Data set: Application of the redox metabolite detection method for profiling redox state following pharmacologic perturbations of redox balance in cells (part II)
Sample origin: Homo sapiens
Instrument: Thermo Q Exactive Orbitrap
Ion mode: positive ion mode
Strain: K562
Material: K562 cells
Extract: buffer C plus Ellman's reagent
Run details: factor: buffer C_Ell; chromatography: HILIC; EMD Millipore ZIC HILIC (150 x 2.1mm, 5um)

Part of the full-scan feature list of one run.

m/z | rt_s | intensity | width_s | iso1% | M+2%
175.137 | 855 | 2.5e5 | 11 | - | -
741.416 | 855 | 1.9e5 | 9 | - | -
659.668 | 855 | 1.9e5 | 9 | - | -
128.070 | 855 | 9.9e4 | 28 | - | -
198.097 | 855 | 8.7e4 | 33 | - | -
610.183 | 855 | 8.3e4 | 35 | - | -
235.098 | 857 | 2.7e5 | 32 | - | -
621.192 | 857 | 2.2e5 | 24 | - | -
198.104 | 857 | 2.0e5 | 41 | - | -
536.165 | 857 | 1.6e5 | 286 | - | -
187.126 | 857 | 1.5e5 | 280 | - | -
203.183 | 857 | 9.9e4 | 208 | - | -
98.984 | 857 | 7.1e4 | 20 | - | -
383.216 | 857 | 6.8e4 | 11 | - | -
567.306 | 859 | 3.2e5 | 30 | - | -
254.092 | 859 | 2.8e5 | 43 | - | -
828.255 | 859 | 2.4e5 | 22 | - | -
621.568 | 859 | 2.2e5 | 13 | - | -
279.101 | 859 | 1.9e5 | 536 | - | -
208.169 | 859 | 1.2e5 | 269 | - | -
213.075 | 859 | 1.2e5 | 24 | - | -
371.200 | 859 | 1.1e5 | 15 | - | -
231.076 | 859 | 1.1e5 | 20 | - | -
252.997 | 859 | 1.1e5 | 267 | - | -
266.966 | 859 | 9.3e4 | 85 | - | -
115.086 | 859 | 8.5e4 | 13 | - | -
90.091 | 859 | 6.0e4 | 9 | - | -
219.082 | 862 | 7.0e5 | 26 | - | -
393.193 | 862 | 5.3e5 | 32 | - | -
714.473 | 862 | 2.6e5 | 9 | - | -
235.169 | 862 | 1.2e5 | 164 | - | -
828.087 | 862 | 1.1e5 | 17 | - | -
537.165 | 862 | 8.4e4 | 241 | 54 | -
428.249 | 862 | 7.8e4 | 9 | - | -
687.260 | 862 | 7.2e4 | 9 | - | -
100.112 | 862 | 6.6e4 | 24 | - | -
356.157 | 862 | 6.6e4 | 22 | - | -
253.058 | 862 | 6.4e4 | 20 | - | -
148.060 | 862 | 4.9e4 | 188 | - | -
129.138 | 864 | 9.0e5 | 111 | - | -
